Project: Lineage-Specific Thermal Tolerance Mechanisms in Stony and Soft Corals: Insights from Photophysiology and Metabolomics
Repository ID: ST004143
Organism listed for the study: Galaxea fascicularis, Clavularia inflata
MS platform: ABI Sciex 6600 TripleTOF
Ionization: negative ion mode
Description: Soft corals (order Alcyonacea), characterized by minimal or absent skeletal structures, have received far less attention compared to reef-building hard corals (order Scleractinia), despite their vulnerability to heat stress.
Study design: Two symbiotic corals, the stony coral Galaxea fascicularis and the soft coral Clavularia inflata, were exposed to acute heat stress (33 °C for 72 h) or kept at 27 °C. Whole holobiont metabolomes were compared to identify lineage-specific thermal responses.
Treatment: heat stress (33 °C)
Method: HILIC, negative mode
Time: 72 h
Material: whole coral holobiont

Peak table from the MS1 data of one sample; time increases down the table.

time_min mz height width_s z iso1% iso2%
5.82 567.2019 3.6e3 4 1 31 -
5.82 627.3812 3.4e3 4 1 48 -
5.82 173.0926 3.3e3 6 - - -
5.82 323.0970 3.3e3 6 - - -
5.82 646.3701 2.6e3 3 - - -
5.82 281.0534 2.5e3 4 - - -
5.82 525.1596 2.4e3 3 - - -
5.82 347.0764 2.3e3 6 - - -
5.83 265.0798 8.0e3 6 - - -
5.83 179.9788 7.7e3 3 - - -
5.83 600.3316 2.8e3 4 1 39 -
5.83 212.0673 2.5e3 8 - - -
5.83 339.9026 2.4e3 22 - - -
5.84 158.0453 2.7e4 5 1 6 -
5.84 316.0509 4.2e3 3 - - -
5.84 583.1388 3.8e3 3 - - -
5.84 401.1811 2.9e3 4 - - -
5.84 685.4225 2.7e3 4 1 33 -
5.84 355.0066 2.6e3 3 - - -
5.85 339.0355 1.1e4 4 1 12 -
5.85 399.0547 5.5e3 4 - - -
5.85 698.8764 5.1e3 4 2 72 -
5.85 145.0136 2.5e3 3 - - -
5.86 196.1082 1.6e4 4 1 10 -
5.86 209.0661 9.9e3 3 - - -
5.86 337.9047 5.3e3 23 - - -
5.86 305.0867 3.8e3 8 - - -
5.86 602.3478 3.5e3 4 - - -
5.87 277.0860 8.7e3 4 - - -
5.87 664.3242 3.2e3 4 1 29 -
5.87 585.2131 3.0e3 5 1 18 -
5.87 239.0759 2.9e3 3 - - -
5.88 404.1034 1.4e4 3 - - -
5.88 460.1654 7.1e3 3 - - -
5.88 299.0664 5.4e3 3 1 16 -
5.88 180.0271 5.3e3 4 - - -
5.88 538.2225 4.2e3 2 - - -
5.88 724.3474 3.7e3 3 1 31 -
5.88 240.9635 2.8e3 4 - - -
5.89 294.9029 3.2e4 3 - - -
5.89 228.9310 2.9e4 3 - - -
5.89 334.8951 2.0e4 3 - - -
5.89 122.9671 8.3e3 3 - - -
5.89 363.0891 3.4e3 3 - - -
5.89 166.9567 3.2e3 3 - - -
5.89 272.9210 3.2e3 3 - - -
5.89 100.9853 2.6e3 4 - - -
5.91 310.9336 3.4e4 4 - - -
5.91 376.9054 3.0e4 3 - - -
5.91 400.8660 2.5e4 3 - - -
5.91 416.8968 2.0e4 3 - - -
5.91 482.8677 1.9e4 3 - - -
5.91 612.7939 1.5e4 3 - - -
5.91 440.8587 1.3e4 3 - - -
5.91 506.8297 1.2e4 3 - - -
5.91 588.8327 1.2e4 3 - - -
5.91 522.8598 1.2e4 3 - - -
5.91 423.1100 1.1e4 4 - - -
5.91 824.7244 9.5e3 3 - - -
5.91 546.8221 7.6e3 3 - - -
5.91 628.8257 7.5e3 3 - - -
5.91 718.7588 7.0e3 3 - - -
5.91 882.7612 6.6e3 3 - - -
5.91 840.7544 6.1e3 2 - - -
5.91 694.7939 5.7e3 3 - - -
5.91 734.7893 5.6e3 3 - - -
5.91 505.1103 5.4e3 4 - - -
5.91 652.7867 5.2e3 3 - - -
5.91 988.7262 4.4e3 3 - - -
5.91 483.1306 4.4e3 5 - - -
5.91 1094.6970 4.2e3 3 - - -
5.91 800.7606 4.2e3 3 - - -
5.91 587.1163 3.1e3 3 - - -
5.91 262.0297 2.6e3 3 - - -
5.92 458.9068 2.7e4 3 - - -
5.92 564.8706 2.0e4 3 - - -
5.92 498.8989 1.7e4 4 - - -
5.92 164.9775 1.6e4 6 - - -
5.92 670.8343 1.2e4 3 - - -
5.92 604.8638 1.1e4 3 - - -
5.92 752.8391 9.7e3 3 - - -
5.92 76.9699 8.3e3 63 - - -
5.92 365.0293 5.7e3 13 - - -
5.92 710.8279 5.2e3 3 - - -
5.92 858.8035 4.3e3 3 - - -
5.92 470.9941 3.7e3 4 - - -
5.92 94.9805 3.5e3 35 - - -
5.92 381.0060 3.1e3 4 - - -
5.92 338.9975 3.0e3 3 - - -
5.92 898.7936 2.9e3 3 - - -
5.92 816.7912 2.6e3 3 - - -
5.92 405.0224 2.5e3 4 - - -
5.92 176.9830 2.4e3 4 - - -
5.93 540.9110 3.4e4 4 - - -
5.93 728.8767 2.7e4 3 - - -
5.93 662.9060 2.2e4 4 - - -
5.93 646.8734 2.1e4 4 1 12 -
5.93 580.9020 2.0e4 4 1 35 -
5.93 850.8733 1.5e4 4 1 48 -
5.93 768.8696 1.2e4 4 1 34 -
5.93 401.1281 1.2e4 6 - - -
5.93 686.8664 1.1e4 4 - - -
5.93 834.8406 1.1e4 3 - - -
5.93 425.9952 8.1e3 6 - - -
5.93 299.0051 6.1e3 14 - - -
5.93 792.8356 5.9e3 3 - - -
5.93 956.8323 4.8e3 3 - - -
5.93 486.9715 4.7e3 4 - - -
5.93 940.8051 4.5e3 4 - - -
5.93 568.9730 4.4e3 6 - - -
5.93 874.8364 4.2e3 3 - - -
5.93 261.9909 4.0e3 3 - - -
5.93 343.9931 3.8e3 4 - - -
5.93 465.9873 3.3e3 4 - - -
5.93 590.9651 2.5e3 3 - - -
5.93 383.9865 2.4e3 4 - - -
5.94 810.8813 2.8e4 4 - - -
5.94 744.9091 2.3e4 6 1 76 -
5.94 663.9135 1.6e4 4 - - -
5.94 577.9474 1.1e4 4 - - -
5.94 610.9351 1.1e4 4 - - -
5.94 932.8758 1.1e4 6 1 52 -
5.94 916.8456 1.0e4 3 - - -
5.94 818.8935 9.7e3 4 - - -
5.94 536.9455 8.5e3 4 - - -
5.94 765.9161 8.3e3 10 - - -
5.94 283.0279 8.1e3 15 - - -
5.94 716.8998 8.0e3 3 - - -
5.94 724.9118 7.6e3 6 - - -
5.94 360.0247 7.4e3 6 - - -
5.94 569.9332 7.4e3 3 - - -
5.94 757.8949 6.8e3 3 - - -
5.94 859.8968 6.1e3 6 - - -
5.94 652.4324 5.9e3 5 - - -
5.94 589.9255 4.4e3 3 - - -
5.94 547.9888 4.2e3 3 - - -
5.94 245.9965 4.1e3 6 - - -
5.95 826.9117 3.1e4 6 - - -
5.95 892.8822 3.0e4 4 1 21 -
5.95 974.8853 2.8e4 10 - - -
5.95 712.9302 2.2e4 6 - - -
5.95 651.9352 1.9e4 6 - - -
5.95 753.9348 1.8e4 6 - - -
5.95 671.9320 1.5e4 4 - - -
5.95 1014.8784 1.1e4 6 - - -
5.95 998.8478 1.1e4 4 - - -
5.95 806.9151 9.5e3 4 - - -
5.95 798.9067 9.0e3 4 - - -
5.95 1080.8473 8.6e3 6 - - -
5.95 672.0026 8.5e3 9 - - -
5.95 200.0535 7.2e3 6 - - -
5.95 828.9156 6.8e3 4 - - -
5.95 642.9088 6.5e3 3 - - -
5.95 507.9977 6.4e3 6 - - -
5.95 941.8969 5.9e3 7 - - -
5.95 599.4502 5.6e3 5 - - -
5.95 463.0085 5.4e3 13 - - -
5.95 1027.8720 4.8e3 3 - - -
5.95 442.0274 4.4e3 5 - - -
5.95 597.9711 2.8e3 4 - - -
5.95 265.0161 2.6e3 3 - - -
5.96 794.9352 2.6e4 9 - - -
5.96 156.0272 2.4e4 8 - - -
5.96 618.9484 2.2e4 6 - - -
5.96 734.4383 1.2e4 9 - - -
5.96 590.0008 1.2e4 7 - - -
5.96 142.9957 1.1e4 11 - - -
5.96 839.9036 1.1e4 3 - - -
5.96 836.4385 8.0e3 8 - - -
5.96 660.4506 7.4e3 5 - - -
5.96 795.4345 6.5e3 8 - - -
5.96 963.8942 6.2e3 8 - - -
5.96 1096.8769 5.9e3 4 - - -
5.96 629.9962 5.5e3 4 - - -
5.96 777.9673 5.5e3 6 - - -
5.96 654.9047 4.8e3 4 - - -
5.97 990.9161 3.2e4 9 - - -
5.97 565.9662 2.6e4 8 - - -
5.97 869.9235 2.4e4 9 - - -
5.97 412.9900 1.9e4 10 - - -
5.97 640.4559 1.3e4 9 - - -
5.97 775.9390 1.2e4 6 - - -
5.97 847.9219 9.9e3 9 - - -
5.97 888.9142 9.3e3 9 - - -
5.97 511.0228 9.2e3 8 - - -
5.97 1057.8882 9.2e3 8 - - -
5.97 1045.9043 7.9e3 6 - - -
5.97 524.9639 6.4e3 4 - - -
5.97 504.9771 6.3e3 5 - - -
5.97 238.0301 5.3e3 6 - - -
5.97 787.4212 4.6e3 8 - - -
5.97 746.4180 4.6e3 9 - - -
5.97 994.8841 4.3e3 3 - - -
5.98 659.9513 3.3e4 8 - - -
5.98 1072.9160 2.1e4 8 - - -
5.98 962.9114 1.6e4 4 - - -
5.98 722.9569 1.3e4 8 - - -
5.98 402.0354 1.3e4 8 - - -
5.98 1097.8887 1.3e4 6 - - -
5.98 616.9844 1.2e4 9 - - -
